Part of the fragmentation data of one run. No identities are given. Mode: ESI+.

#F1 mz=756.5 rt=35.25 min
147.0, 34.4; 165.0, 2.7; 184.1, 100.0; 185.1, 5.0; 361.3, 2.8; 362.3, 2.9; 478.3, 2.3; 500.3, 2.6; 551.5, 6.7; 552.5, 1.9; 553.5, 2.2; 573.5, 14.7; 574.5, 8.5; 666.5, 4.2; 697.5, 12.2; 698.5, 5.5; 726.6, 2.9; 756.6, 18.5

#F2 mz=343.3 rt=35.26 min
56.0, 5.1; 71.5, 5.7; 89.9, 7.0; 125.0, 20.5; 143.2, 5.7; 155.1, 6.2; 163.1, 13.2; 184.1, 100.0; 185.1, 13.5; 225.1, 5.1; 240.2, 4.9; 241.2, 5.9; 257.3, 5.9; 262.2, 5.1; 264.3, 53.9; 265.3, 26.4; 343.1, 5.9

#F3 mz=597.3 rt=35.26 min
55.9, 9.1; 104.1, 18.5; 105.1, 6.6; 159.0, 11.9; 184.1, 8.4; 226.9, 12.2; 231.1, 6.6; 261.0, 7.3; 267.1, 7.0; 269.2, 7.0; 283.1, 8.0; 314.9, 6.6; 339.2, 7.0; 511.3, 6.6; 535.4, 8.0; 597.1, 6.6; 597.3, 100.0; 597.4, 7.7

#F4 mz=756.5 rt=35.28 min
125.1, 2.4; 147.0, 45.4; 184.1, 100.0; 185.1, 8.6; 271.3, 2.8; 361.3, 4.0; 364.3, 2.8; 542.5, 2.9; 551.5, 7.5; 573.5, 15.6; 574.5, 3.2; 667.5, 2.9; 697.5, 24.6; 698.5, 7.2; 699.5, 2.7; 725.6, 4.2; 754.5, 3.2; 756.5, 23.4

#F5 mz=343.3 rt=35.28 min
105.0, 18.8; 121.1, 11.1; 125.0, 7.4; 134.5, 9.7; 183.5, 8.4; 183.9, 9.1; 184.1, 100.0; 184.3, 8.4; 185.1, 16.8; 240.2, 9.7; 246.8, 6.7; 256.3, 12.8; 257.3, 11.1; 264.3, 73.5; 264.7, 7.7; 265.3, 20.5; 314.1, 7.0; 326.3, 8.1

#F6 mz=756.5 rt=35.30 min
147.0, 34.4; 184.1, 100.0; 185.1, 7.2; 226.9, 3.1; 361.3, 4.2; 363.3, 2.4; 441.2, 3.7; 551.5, 6.5; 552.5, 3.0; 573.5, 8.1; 574.5, 8.9; 575.5, 2.4; 697.5, 18.7; 698.5, 5.4; 699.5, 2.7; 725.6, 4.8; 726.6, 2.6; 756.5, 26.2

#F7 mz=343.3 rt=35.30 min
80.3, 6.8; 104.1, 6.5; 105.0, 9.7; 125.0, 13.0; 153.0, 6.5; 160.4, 6.2; 163.1, 11.5; 166.1, 4.4; 184.1, 100.0; 185.1, 12.1; 223.2, 8.0; 229.0, 5.6; 240.2, 6.8; 264.3, 48.4; 265.3, 8.3; 284.3, 5.9

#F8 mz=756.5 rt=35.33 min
147.0, 33.2; 184.1, 100.0; 185.1, 6.7; 361.2, 4.0; 361.3, 2.7; 441.2, 3.6; 551.5, 8.0; 573.5, 13.3; 574.5, 6.0; 599.5, 2.9; 666.5, 3.8; 667.5, 2.5; 697.5, 15.8; 698.5, 10.8; 699.5, 2.6; 725.5, 3.9; 726.5, 2.5; 756.5, 21.2

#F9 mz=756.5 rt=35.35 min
147.0, 49.8; 165.0, 2.2; 184.1, 100.0; 185.1, 3.8; 361.2, 2.2; 361.3, 2.1; 362.3, 2.5; 421.2, 2.2; 551.5, 6.0; 552.5, 4.0; 573.5, 8.5; 574.5, 9.2; 667.5, 2.4; 697.5, 14.0; 698.5, 9.5; 725.6, 4.0; 726.6, 2.2; 756.6, 15.6

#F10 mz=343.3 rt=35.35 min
95.1, 7.1; 99.0, 6.9; 105.0, 14.8; 121.1, 6.3; 123.1, 9.1; 125.0, 12.1; 130.0, 6.9; 138.7, 5.2; 163.1, 11.8; 164.1, 4.7; 184.1, 100.0; 185.1, 18.1; 240.3, 5.5; 241.2, 5.5; 256.3, 6.3; 264.3, 30.0; 265.3, 11.0; 266.3, 8.0

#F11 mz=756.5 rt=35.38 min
147.0, 42.8; 184.1, 100.0; 185.1, 2.4; 226.9, 3.2; 361.2, 4.3; 361.3, 2.8; 362.3, 3.1; 421.2, 5.1; 500.3, 3.1; 551.5, 11.4; 552.5, 4.9; 573.5, 16.1; 574.5, 5.1; 666.5, 2.7; 697.5, 16.5; 698.5, 6.2; 725.6, 2.9; 756.5, 29.4

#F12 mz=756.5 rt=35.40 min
147.0, 39.2; 165.0, 2.9; 184.1, 100.0; 184.1, 4.8; 185.1, 3.4; 361.2, 6.0; 361.3, 3.6; 421.2, 2.7; 441.2, 4.0; 542.5, 3.0; 551.5, 9.7; 552.5, 2.8; 573.5, 11.9; 574.5, 13.7; 697.5, 17.6; 698.5, 3.1; 725.5, 3.1; 756.5, 20.2

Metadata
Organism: Homo sapiens
Mass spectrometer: maXis
Study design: Sputum samples from people with cystic fibrosis are compared with samples from non-CF (healthy) individuals by LC-MS/MS on a maXis instrument. The design supports a comparison of disease groups.
Material: sputum
Method: maXis instrument, HPLC
Clinical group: non-CF healthy
Data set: CF sputum HPLC CF v non-CF maxis
Accession: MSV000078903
